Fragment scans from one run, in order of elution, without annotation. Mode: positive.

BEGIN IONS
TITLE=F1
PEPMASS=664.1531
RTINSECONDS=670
117.0917 511
175.1362 301
186.1248 390
232.1153 213
313.1980 235
351.2260 398
371.2461 204
380.2486 620
380.7493 321
389.2519 800
400.2628 242
409.2681 850
409.7675 500
438.2898 999
438.7895 587
447.2939 692
448.2962 330
467.3123 781
467.8125 420
468.3150 248
496.3342 553
496.8369 373
505.3391 603
525.3494 446
525.8544 398
554.8768 211
563.3792 496
621.4179 531
END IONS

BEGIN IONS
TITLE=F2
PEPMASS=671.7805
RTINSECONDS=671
174.0734 33
203.0910 31
209.0367 22
232.1162 34
286.8897 31
365.1463 27
539.2722 29
563.3731 28
621.4202 27
667.4530 35
667.7930 129
668.1243 999
668.4593 742
668.7948 367
669.1277 164
669.4316 48
END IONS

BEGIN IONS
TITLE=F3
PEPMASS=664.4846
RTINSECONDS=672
117.0926 461
157.1066 271
175.1332 545
186.1251 275
313.2038 296
322.2036 277
331.2120 339
351.2254 341
351.7271 326
371.2424 303
380.2495 561
389.2547 834
390.2580 313
409.2679 813
409.7743 366
438.2888 855
438.7901 438
447.2962 999
448.2972 254
467.3134 579
467.8107 544
496.3320 597
496.8347 554
505.3345 603
525.3506 430
525.8527 249
563.3798 600
621.4212 640
END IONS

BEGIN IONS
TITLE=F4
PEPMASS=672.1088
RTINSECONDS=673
174.0710 44
175.0684 54
183.0777 46
228.8779 43
232.1150 73
247.0479 41
251.0575 61
268.8737 46
286.8851 93
288.8781 74
305.0934 52
307.1088 76
365.1490 61
389.2562 50
423.1877 55
447.2937 53
481.2298 62
505.3348 47
539.2758 62
563.3807 104
621.4242 65
622.4214 45
667.7839 73
668.1239 219
668.4612 999
668.7949 667
669.1324 341
669.4510 74
END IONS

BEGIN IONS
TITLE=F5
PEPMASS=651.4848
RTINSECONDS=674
87.0431 60
99.0810 45
108.0861 173
115.0702 59
117.0917 197
137.1074 165
157.1236 122
166.1259 65
175.1323 108
186.1228 49
195.1504 81
233.1759 84
313.2031 47
331.2138 44
337.1052 999
338.1134 150
389.2528 90
429.2848 43
447.2875 82
487.3317 44
503.3184 38
505.3369 117
506.3314 49
563.3774 113
621.4219 85
648.1104 80
648.4392 207
649.4391 38
END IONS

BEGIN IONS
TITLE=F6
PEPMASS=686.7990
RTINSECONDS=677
186.1259 60
215.1502 38
337.1049 94
351.2237 79
380.2487 36
389.2540 47
408.2532 39
408.7660 37
409.2733 94
409.7735 37
438.2879 68
467.3193 55
496.7995 34
505.3417 40
525.3568 40
563.3872 40
621.4189 61
679.4511 64
686.8005 999
END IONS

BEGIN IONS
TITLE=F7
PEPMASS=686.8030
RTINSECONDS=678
115.0767 32
117.0923 42
175.0737 25
204.0919 29
337.1038 52
379.2379 38
380.2454 44
389.2529 52
409.2670 29
409.7713 41
438.2877 40
445.2619 30
447.2942 55
448.2980 29
466.3010 27
467.3202 24
496.8355 27
505.3399 28
525.3549 45
563.3787 35
583.3851 24
621.4276 30
679.4615 49
686.8040 999
END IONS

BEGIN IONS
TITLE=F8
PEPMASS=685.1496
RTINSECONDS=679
117.0924 514
174.0725 448
175.1311 330
186.1284 448
233.1740 283
313.1994 356
331.2125 463
337.1087 867
338.1008 283
380.2450 944
389.2487 301
408.2602 345
409.2753 470
429.2862 327
438.2914 804
447.2913 511
448.2909 345
467.3129 999
467.8133 334
496.8307 287
505.3346 679
525.3525 584
563.3765 540
621.4097 800
679.4636 727
END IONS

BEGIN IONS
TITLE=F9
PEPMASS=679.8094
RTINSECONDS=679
115.0770 50
175.1331 58
337.1064 419
338.1059 108
351.2259 50
365.1371 999
366.1402 231
379.2358 68
380.2473 71
387.2412 54
389.2520 91
408.2589 64
409.2704 151
438.2933 114
438.7924 91
447.2969 72
466.3024 57
467.3144 110
467.8069 117
496.3305 117
505.3436 111
525.8596 48
554.3749 66
564.3860 54
621.4186 78
676.7889 238
677.1171 215
677.4520 228
END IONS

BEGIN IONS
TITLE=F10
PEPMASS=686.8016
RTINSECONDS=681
99.0818 17
175.1359 20
186.1263 17
215.1425 27
233.1746 14
313.2047 21
337.1072 18
371.2395 19
380.2466 22
389.2529 29
408.2606 18
409.2702 33
410.2712 14
438.2898 48
447.2930 34
448.2990 15
467.3131 44
496.3310 36
496.8347 22
505.3346 32
525.3463 25
525.8566 18
554.3700 29
563.3817 43
583.3909 19
621.4144 36
679.4619 37
686.8021 999
END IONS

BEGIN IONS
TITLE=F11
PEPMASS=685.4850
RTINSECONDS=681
117.0909 435
157.1031 323
175.1324 547
186.1272 339
233.1745 307
313.2006 330
351.2296 407
351.7252 300
371.2462 416
380.2450 889
389.2515 559
409.2670 728
409.7724 360
438.2880 660
438.7874 297
447.2946 926
467.3091 999
467.8197 597
496.3279 793
505.3384 725
524.3400 328
525.3517 414
525.8607 421
554.3762 363
563.3770 641
583.3942 517
621.4164 615
679.4656 945
END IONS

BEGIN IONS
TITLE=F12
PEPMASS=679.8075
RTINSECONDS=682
117.0922 104
175.1318 76
331.2113 74
337.1053 441
338.1085 88
351.2275 102
365.1371 999
366.1448 124
380.2404 85
389.2507 99
409.2692 136
409.7693 67
438.2885 181
438.7932 112
445.2818 67
447.2954 145
466.2987 74
467.3136 121
467.8167 65
496.3263 134
505.3325 121
525.3543 90
563.3816 103
621.4218 82
676.7888 172
677.1201 204
677.4149 85
677.4562 163
END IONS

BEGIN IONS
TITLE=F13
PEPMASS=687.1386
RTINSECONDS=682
175.1342 24
186.1245 26
203.0904 17
215.1477 17
313.1964 17
342.2215 17
371.2440 20
380.2504 33
380.7516 21
389.2542 50
409.2730 38
409.7771 18
438.2913 65
438.7929 17
439.2988 16
447.2936 65
467.3075 50
467.8103 19
496.8368 33
505.3348 38
506.3401 21
525.3506 38
554.3771 17
563.3782 33
621.4214 55
679.4600 47
680.4641 27
687.1380 999
END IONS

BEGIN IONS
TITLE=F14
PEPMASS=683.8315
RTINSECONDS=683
117.0913 491
157.1050 277
175.1337 396
233.1756 323
313.2023 288
337.1058 366
338.1084 245
351.2261 408
365.1391 457
366.1430 305
371.2405 408
380.2506 576
389.2528 660
409.2680 999
438.2918 758
438.7903 595
447.2940 883
467.3117 672
467.8087 503
496.3329 601
496.8338 340
505.3376 682
525.3541 592
554.3740 351
563.3826 535
621.4210 568
679.4676 448
680.4717 273
END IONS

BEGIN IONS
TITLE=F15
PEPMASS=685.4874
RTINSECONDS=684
117.0926 402
157.1233 263
175.1339 362
186.1231 366
215.1479 257
351.2251 298
380.2469 701
380.7473 272
389.2544 739
409.2709 620
409.7692 491
438.2882 949
438.7909 500
445.2784 254
447.2921 904
467.3127 831
467.8144 493
496.3315 728
496.8360 291
505.3365 925
525.3585 297
525.8550 447
554.3738 353
563.3791 720
583.3936 304
621.4202 999
622.4302 263
679.4673 566
END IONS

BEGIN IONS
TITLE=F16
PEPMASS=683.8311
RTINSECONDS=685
117.0922 400
157.1027 372
175.1336 398
186.1274 352
215.1480 249
233.1782 309
342.2224 239
351.2267 388
365.1331 243
366.1447 233
380.2500 790
389.2504 590
409.2652 626
438.2908 837
438.7935 374
447.2948 999
467.3102 973
467.8112 376
496.3297 682
505.3362 639
525.3486 483
525.8524 412
554.8714 290
563.3755 399
583.3932 325
621.4199 697
679.4608 626
680.4580 275
END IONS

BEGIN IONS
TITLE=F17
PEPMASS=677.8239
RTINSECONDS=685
115.0755 109
117.0931 216
175.1384 147
233.1767 121
331.2119 135
337.1086 537
351.2263 117
365.1371 999
366.1410 141
371.2453 147
380.2468 293
380.7474 109
389.2552 203
409.2685 366
409.7745 197
429.2807 111
438.2917 300
438.7944 266
447.2928 195
467.3102 323
467.8107 168
496.3323 283
496.8383 147
505.3377 241
525.3554 226
554.3755 125
563.3741 157
621.4189 151
END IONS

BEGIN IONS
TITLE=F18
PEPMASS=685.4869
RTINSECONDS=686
117.0931 435
157.1030 318
175.1335 410
186.1255 346
313.2001 374
351.2247 603
371.2422 325
380.2453 679
380.7466 307
389.2548 652
409.2682 863
409.7730 338
438.2910 999
438.7914 401
447.2932 747
467.3099 692
467.8170 453
496.3282 764
496.8333 419
505.3386 629
506.3440 333
525.3526 465
554.3777 351
563.3787 667
564.3810 298
621.4203 769
679.4627 875
680.4620 429
END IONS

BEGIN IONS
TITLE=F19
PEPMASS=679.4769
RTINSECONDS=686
117.0915 200
157.1050 143
175.1351 182
186.1231 187
313.1985 149
337.1069 443
351.2250 135
365.1373 999
366.1430 189
371.2430 182
380.2440 311
389.2515 247
409.2686 286
409.7728 185
438.2894 470
438.7948 233
447.2946 303
467.3127 284
467.8120 147
496.3315 203
496.8356 186
505.3360 195
525.3516 174
525.8570 156
554.8744 126
563.3834 185
621.4227 119
677.4107 123
END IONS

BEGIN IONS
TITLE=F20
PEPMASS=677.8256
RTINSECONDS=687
117.0919 313
157.1028 255
175.1342 170
288.8776 116
337.1071 594
342.2104 116
351.2271 169
365.1379 999
366.1378 242
380.2476 299
389.2504 380
409.2685 564
409.7721 167
437.2828 119
438.2870 420
438.7922 151
447.2937 349
467.3097 479
467.8114 213
496.3328 494
496.8319 246
505.3391 258
525.3550 315
525.8568 135
554.3707 177
554.8723 140
563.3759 161
621.4237 194
END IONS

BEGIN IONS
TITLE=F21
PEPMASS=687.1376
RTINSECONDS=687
117.0913 21
175.1331 13
186.1245 15
313.1999 14
351.2252 19
371.2396 15
380.2463 22
380.7476 16
389.2522 39
409.2678 35
409.7709 22
438.2913 45
438.7920 27
447.2959 51
448.2971 12
467.3128 32
467.8108 28
496.3306 32
496.8287 14
505.3354 35
525.3503 30
554.3706 17
563.3798 29
583.3943 15
621.4196 32
622.4265 18
679.4612 39
687.1382 999
END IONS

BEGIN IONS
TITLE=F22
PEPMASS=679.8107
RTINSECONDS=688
117.0916 253
157.1052 157
175.1338 189
186.1265 141
313.2008 166
331.2092 141
337.1059 497
338.1113 141
351.2258 138
365.1370 999
366.1401 219
380.2489 452
380.7479 131
389.2510 266
409.2675 511
409.7687 250
438.2920 390
438.7934 228
447.2920 444
467.3093 372
467.8120 160
496.3305 405
496.8348 210
505.3373 386
525.3508 217
525.8439 157
554.3768 182
563.3766 190
END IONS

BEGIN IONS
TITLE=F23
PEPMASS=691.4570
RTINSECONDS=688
117.0928 41
174.0733 80
209.0284 40
232.1141 50
249.0625 56
289.0930 33
365.1480 36
423.1917 31
425.1891 46
481.2329 40
505.3362 36
563.3799 88
564.3862 37
621.4201 74
655.3661 49
679.4683 91
680.4818 31
687.1386 83
687.4723 211
687.8065 999
688.1412 903
688.4771 332
688.8019 66
691.4600 54
END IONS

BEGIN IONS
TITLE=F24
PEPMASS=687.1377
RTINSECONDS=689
117.0920 15
175.1340 16
186.1229 14
233.1758 14
273.1875 13
313.1971 12
351.2263 16
371.2423 13
380.2479 28
389.2530 33
409.2673 50
409.7704 18
438.2864 46
438.7895 26
447.2936 38
448.2995 15
467.3084 36
467.8118 17
496.3306 35
496.8346 15
505.3367 40
506.3406 12
525.3530 26
563.3813 31
621.4202 38
622.4245 15
679.4620 41
687.1381 999
END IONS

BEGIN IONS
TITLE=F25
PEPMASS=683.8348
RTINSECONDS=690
117.0913 463
175.1346 294
186.1248 259
313.2017 333
331.2112 261
351.2238 305
365.1360 283
371.2396 287
380.2515 517
380.7487 314
389.2501 703
409.2695 999
409.7717 465
438.2898 703
438.7912 643
447.2951 794
467.3102 639
467.8105 403
496.3283 538
505.3384 607
525.3506 547
554.3712 315
554.8752 278
563.3758 527
583.3979 288
621.4206 672
679.4645 614
680.4676 345
END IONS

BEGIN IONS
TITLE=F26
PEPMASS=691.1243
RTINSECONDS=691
203.0919 23
261.1348 21
563.3810 23
621.4216 31
679.4585 27
687.1393 158
687.4724 999
687.8075 684
688.1403 409
688.4776 101
688.8085 44
END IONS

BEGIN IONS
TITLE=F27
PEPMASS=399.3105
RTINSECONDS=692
115.9657 156
116.9734 65
117.9624 56
133.9747 89
397.2894 54
399.3097 999
END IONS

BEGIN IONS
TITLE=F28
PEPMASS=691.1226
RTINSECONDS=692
249.0619 27
307.1076 22
365.1416 38
679.4603 27
686.8054 34
687.1367 144
687.4714 999
687.5576 23
687.8063 822
688.1401 382
688.4771 95
END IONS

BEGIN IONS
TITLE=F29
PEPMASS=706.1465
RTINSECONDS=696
99.0801 28
117.0935 32
157.1205 22
215.1432 25
313.1972 26
365.1365 313
366.1367 93
380.2395 36
389.2538 42
409.2789 47
438.2899 25
438.7998 32
447.2927 60
467.3109 35
467.8079 30
496.3302 31
503.3177 23
505.3372 29
525.3500 33
554.3770 41
563.3796 53
564.3841 33
583.4040 22
583.8867 22
621.4208 28
679.4714 50
701.4142 22
706.1505 999
END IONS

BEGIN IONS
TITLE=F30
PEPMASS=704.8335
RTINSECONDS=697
117.0908 160
175.1346 70
322.1980 79
342.2235 70
351.2291 72
365.0915 99
365.1366 999
366.1418 135
371.2487 92
380.2504 124
389.2517 91
409.2628 114
438.2865 91
438.7918 77
447.2975 113
467.3158 231
467.8136 71
495.3224 54
496.3304 128
496.8389 70
505.3382 102
524.8457 59
563.3779 113
621.4181 106
679.4581 105
END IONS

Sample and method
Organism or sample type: Homo sapiens
MS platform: maXis
Preparation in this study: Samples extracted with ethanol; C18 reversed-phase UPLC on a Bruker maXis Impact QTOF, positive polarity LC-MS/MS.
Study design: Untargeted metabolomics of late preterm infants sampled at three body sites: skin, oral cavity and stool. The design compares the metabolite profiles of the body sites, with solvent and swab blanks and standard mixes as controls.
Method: C18 RP-UPLC maXis Impact positive mode
Material: skin swab
Clinical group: healthy late preterm infant
